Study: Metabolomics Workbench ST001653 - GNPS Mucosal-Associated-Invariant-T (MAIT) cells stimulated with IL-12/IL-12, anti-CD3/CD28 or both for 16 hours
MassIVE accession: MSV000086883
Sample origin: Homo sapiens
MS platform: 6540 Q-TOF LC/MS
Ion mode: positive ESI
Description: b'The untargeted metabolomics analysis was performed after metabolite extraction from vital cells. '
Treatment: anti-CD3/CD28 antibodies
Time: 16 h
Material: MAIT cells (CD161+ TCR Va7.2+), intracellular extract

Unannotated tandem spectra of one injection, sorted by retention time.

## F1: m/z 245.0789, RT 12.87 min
    m/z (Th)      rel_int
     69.0697         85.3
     81.9477         39.0
     88.0740         94.8
    127.8724         96.1
    153.1914         19.4
    156.8283         80.5
    157.0509        100.0
    166.2028         18.6
    213.1249         32.1
    216.8711         46.1

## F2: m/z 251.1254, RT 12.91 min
    m/z (Th)      rel_int
     69.0326         40.1
    100.0739        100.0
    123.0404         23.3
    136.0618         31.8
    141.9230         20.7
    177.9801         16.0
    185.9612         35.2
    205.1017         41.9
    217.0804         56.5
    240.9659         17.0

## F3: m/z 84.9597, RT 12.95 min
    m/z (Th)      rel_int
     70.0639        100.0
     70.0719         56.7
     70.1028         23.4
     70.9412         72.9
     70.9650          6.0

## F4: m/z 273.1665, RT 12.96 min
    m/z (Th)      rel_int
     62.9826         46.8
     84.9575         51.1
    115.0879         45.6
    125.0928         25.2
    155.0332         53.3
    183.0428         33.3
    189.0119          8.4
    202.0280         58.2
    242.1229         16.2
    273.1641        100.0

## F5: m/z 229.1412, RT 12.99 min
    m/z (Th)      rel_int
     85.0373         32.2
     95.0845         93.2
    101.0205         43.0
    108.0408        100.0
    124.1111         26.0
    145.0535         97.7
    149.0805         57.2
    156.8943         86.1
    159.0340         54.1
    229.1413         98.4

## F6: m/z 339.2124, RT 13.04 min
    m/z (Th)      rel_int
     80.9470          8.1
     82.9454         10.0
     89.0581          7.1
    123.1160         12.9
    136.0601          7.7
    184.1305         18.7
    253.0684         12.6
    253.1352          8.1
    257.8531          9.4
    339.2131        100.0

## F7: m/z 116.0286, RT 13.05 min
    m/z (Th)      rel_int
     70.2548         18.6
     75.0014        100.0
    107.8376         10.4

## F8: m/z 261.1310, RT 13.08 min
    m/z (Th)      rel_int
     62.9818         59.1
     72.0511         50.6
    114.1440          9.9
    172.1090         70.3
    187.0258         21.6
    188.1274         22.2
    212.9438         67.4
    212.9608         30.5
    232.1299         10.3
    261.1303        100.0

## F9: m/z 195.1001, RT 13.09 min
    m/z (Th)      rel_int
     67.9353         20.3
     80.0227         28.7
     84.9583         20.6
     91.0546        100.0
     91.0985          6.6
     96.9941         48.0
    109.0618         39.4
    120.9336         23.9
    132.9190         27.5
    169.1084         14.5

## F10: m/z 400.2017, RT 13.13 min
    m/z (Th)      rel_int
    123.1155         48.1
    124.1203         24.5
    133.0610         30.2
    181.0791         44.0
    253.1317         20.1
    257.0798         21.2
    320.1927         27.1
    323.9866         20.8
    336.1858         33.2
    400.2011        100.0

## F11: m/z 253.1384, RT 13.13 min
    m/z (Th)      rel_int
     71.0461         31.7
     84.9593         55.4
     85.0630         23.7
     97.0639        100.0
    132.9643         69.7
    133.0274         19.8
    153.0221         56.2
    153.0631         42.5
    183.0576         72.3
    186.9112         47.3

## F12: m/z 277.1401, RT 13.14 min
    m/z (Th)      rel_int
     70.9608         10.7
    131.0823         62.9
    133.1028         14.7
    145.0469         41.6
    153.1289        100.0
    163.0740         32.5
    193.9077         29.2
    218.9965         18.8
    255.1261         23.5
    258.1601         94.8
